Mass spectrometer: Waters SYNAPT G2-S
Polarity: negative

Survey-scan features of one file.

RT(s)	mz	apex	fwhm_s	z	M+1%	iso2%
19	210.043	1.1e2	23	-	-	-
22	181.052	1.6e2	67	-	-	-
22	475.180	1.4e2	41	-	-	-
25	967.683	1.4e2	38	-	-	-
25	378.157	1.2e2	35	-	-	-
25	423.163	1.2e2	41	-	-	-
25	154.015	1.1e2	29	-	-	-
28	181.010	1.6e2	20	-	-	-
28	409.192	1.4e2	55	-	-	-
28	251.058	1.2e2	49	-	-	-
28	185.083	1.2e2	35	-	-	-
33	214.051	1.6e2	119	-	-	-
33	210.041	1.5e2	49	-	-	-
33	321.005	1.2e2	26	-	-	-
36	805.414	1.7e2	35	-	-	-
36	437.198	1.3e2	32	-	-	-
36	169.088	1.3e2	17	-	-	-
39	397.224	2.3e2	29	-	-	-
39	180.067	1.3e2	26	-	-	-
39	171.983	1.2e2	15	-	-	-
42	197.021	1.7e2	125	-	-	-
42	265.109	1.5e2	49	-	-	-
45	379.267	1.6e2	46	-	-	-
45	249.152	1.4e2	55	-	-	-
45	367.217	1.4e2	41	-	-	-
45	253.145	1.3e2	35	-	-	-
45	485.279	1.2e2	52	-	-	-
45	353.140	1.1e2	20	-	-	-
45	225.079	1.1e2	29	-	-	-
45	363.112	9.8e1	23	-	-	-
45	93.035	9.5e1	38	-	-	-
48	279.126	2.2e2	21	-	-	-
48	201.822	1.5e2	41	-	-	-
48	178.959	1.3e2	17	-	-	-
48	385.191	1.1e2	17	-	-	-
51	196.062	1.6e2	55	-	-	-
51	395.174	1.5e2	52	-	-	-
51	278.143	1.4e2	29	-	-	-
51	612.317	1.3e2	20	-	-	-
51	182.010	1.2e2	20	-	-	-
51	208.988	1.2e2	12	-	-	-
54	487.309	2.6e2	29	-	-	-
54	189.933	1.5e2	32	-	-	-
54	151.040	1.5e2	32	-	-	-
54	181.013	1.4e2	21	-	-	-
57	351.189	2.4e2	63	-	-	-
57	1063.656	2.3e2	64	-	-	-
57	230.096	1.6e2	20	-	-	-
57	397.156	1.4e2	55	-	-	-
57	238.072	1.3e2	43	-	-	-
57	293.142	1.2e2	38	-	-	-
57	283.153	8.5e1	17	-	-	-
62	283.191	1.7e2	44	-	-	-
65	85.004	1.6e2	81	-	-	-
65	169.993	1.4e2	35	-	-	-
65	338.125	1.3e2	21	-	-	-
68	275.168	1.3e2	61	-	-	-
71	367.227	1.8e2	26	-	-	-
71	275.033	1.6e2	26	-	-	-
71	357.164	9.9e1	21	-	-	-
74	116.922	1.5e2	66	-	-	-
74	724.512	1.4e2	29	-	-	-
74	223.987	1.4e2	26	-	-	-
74	354.205	1.1e2	26	-	-	-
74	237.082	9.5e1	29	-	-	-
77	169.087	1.9e2	37	-	-	-
77	193.088	1.5e2	43	-	-	-
77	280.965	1.2e2	12	-	-	-
77	211.134	1.1e2	23	-	-	-
77	308.155	9.5e1	20	-	-	-
80	267.159	2.1e2	99	-	-	-
80	350.127	1.5e2	18	-	-	-
80	967.656	1.4e2	23	-	-	-
80	277.073	1.3e2	52	-	-	-
80	269.140	1.2e2	23	-	-	-
80	180.992	1.2e2	38	-	-	-
80	118.993	1.2e2	84	-	-	-
80	129.976	1.0e2	26	-	-	-
80	192.032	9.9e1	26	-	-	-
80	245.983	9.9e1	20	-	-	-
80	237.043	9.7e1	18	-	-	-
83	792.497	1.6e2	61	-	-	-
83	378.920	1.2e2	20	-	-	-
83	505.334	1.2e2	20	-	-	-
83	399.217	1.0e2	20	-	-	-
86	216.049	2.0e2	35	-	-	-
86	253.079	1.6e2	26	-	-	-
86	130.993	1.5e2	26	-	-	-
86	327.218	1.3e2	20	-	-	-
86	223.067	1.2e2	23	-	-	-
86	409.149	1.2e2	32	-	-	-
86	159.067	1.1e2	26	-	-	-
91	337.238	1.5e2	32	-	-	-
91	167.035	1.2e2	32	-	-	-
91	306.077	1.2e2	35	-	-	-
94	475.173	2.0e2	73	-	-	-
94	250.145	1.7e2	20	-	-	-
94	405.197	1.6e2	23	-	-	-
94	337.171	1.6e2	81	-	-	-
94	294.135	1.4e2	21	-	-	-
94	145.051	1.3e2	32	-	-	-
97	565.323	1.6e2	69	-	-	-
97	153.973	1.4e2	99	-	-	-
100	281.106	1.3e2	20	-	-	-
100	395.175	1.2e2	21	-	-	-
100	396.144	1.1e2	29	-	-	-
100	1065.651	1.1e2	21	-	-	-
100	345.193	1.0e2	26	-	-	-
103	313.174	2.2e2	29	-	-	-
103	411.239	1.4e2	29	-	-	-
103	333.209	1.2e2	15	-	-	-
103	151.040	1.2e2	29	-	-	-
103	251.060	1.1e2	41	-	-	-
103	240.051	1.0e2	26	-	-	-
103	210.949	1.0e2	32	-	-	-
106	365.201	2.2e2	96	-	-	-
106	223.028	1.5e2	44	-	-	-
106	176.952	1.3e2	23	-	-	-
106	222.041	1.3e2	23	-	-	-
106	173.031	1.2e2	55	-	-	-
109	395.249	2.0e2	26	-	-	-
109	387.287	1.9e2	46	-	-	-
109	146.985	1.4e2	137	-	-	-
109	281.177	1.2e2	41	-	-	-
109	173.119	1.2e2	23	-	-	-
109	344.136	1.2e2	23	-	-	-
109	233.048	1.1e2	70	-	-	-
109	182.046	1.1e2	18	-	-	-
109	295.156	1.1e2	29	-	-	-
112	962.656	1.9e2	58	-	-	-
112	361.165	1.6e2	26	-	-	-
112	138.029	1.4e2	38	-	-	-
112	195.033	1.4e2	20	-	-	-
112	261.039	1.1e2	26	-	-	-
112	196.985	1.1e2	41	-	-	-
112	297.956	9.3e1	20	-	-	-
115	337.189	2.0e2	23	-	-	-
115	86.987	1.6e2	67	-	-	-
115	219.102	1.5e2	125	-	-	-
115	613.394	1.2e2	40	-	-	-
115	199.097	1.1e2	29	-	-	-
120	152.979	1.9e2	52	-	-	-
120	968.670	1.5e2	38	-	-	-
120	338.124	1.4e2	32	-	-	-
120	365.237	1.2e2	29	-	-	-
123	791.496	2.4e2	32	-	-	-
123	168.030	2.1e2	47	-	-	-
123	180.913	1.8e2	69	-	-	-
123	217.111	1.7e2	127	-	-	-
123	301.165	1.6e2	40	-	-	-
123	323.153	1.6e2	32	-	-	-
123	129.976	1.4e2	61	-	-	-
123	156.876	1.4e2	58	-	-	-
123	239.031	1.3e2	41	-	-	-
123	463.314	1.3e2	46	-	-	-
123	146.939	1.3e2	93	-	-	-
123	309.207	1.2e2	46	-	-	-
123	385.191	1.2e2	23	-	-	-
123	225.150	1.0e2	52	-	-	-
126	377.088	1.8e2	26	-	-	-
126	186.038	1.6e2	84	-	-	-
126	963.644	1.5e2	20	-	-	-
126	243.196	1.3e2	38	-	-	-
129	367.231	2.7e2	75	-	-	-
129	473.283	2.2e2	104	-	-	-
129	223.135	2.1e2	113	-	-	-
129	197.992	1.8e2	70	-	-	-
129	206.009	1.8e2	78	-	-	-
129	193.090	1.7e2	70	-	-	-
129	199.027	1.6e2	26	-	-	-
129	488.309	1.5e2	52	-	-	-
129	130.992	1.5e2	44	-	-	-
129	238.072	1.4e2	72	-	-	-
129	229.145	1.3e2	49	-	-	-
129	245.984	1.1e2	29	-	-	-
129	294.066	9.4e1	21	-	-	-
132	219.176	2.8e2	49	-	-	-
132	611.317	2.0e2	35	-	-	-
132	325.146	1.4e2	29	-	-	-
135	195.139	1.9e2	122	-	-	-
135	223.120	1.7e2	58	-	-	-
135	240.027	1.5e2	87	-	-	-
135	377.161	1.3e2	46	-	-	-
135	210.077	1.3e2	21	-	-	-
138	323.125	1.7e2	113	-	-	-
138	185.082	1.5e2	47	-	-	-
138	169.087	1.3e2	58	-	-	-
138	292.986	1.2e2	24	-	-	-
138	409.192	1.1e2	41	-	-	-
141	223.007	2.7e2	52	-	-	-
141	387.114	2.5e2	125	-	-	-
141	425.258	1.9e2	133	-	-	-
141	216.048	1.8e2	61	-	-	-
141	269.139	1.5e2	35	-	-	-
141	327.126	1.5e2	58	-	-	-
141	209.081	1.4e2	20	-	-	-
141	213.114	1.4e2	26	-	-	-
141	399.275	9.8e1	47	-	-	-
144	351.187	1.9e2	40	-	-	-
144	114.989	1.9e2	96	-	-	-
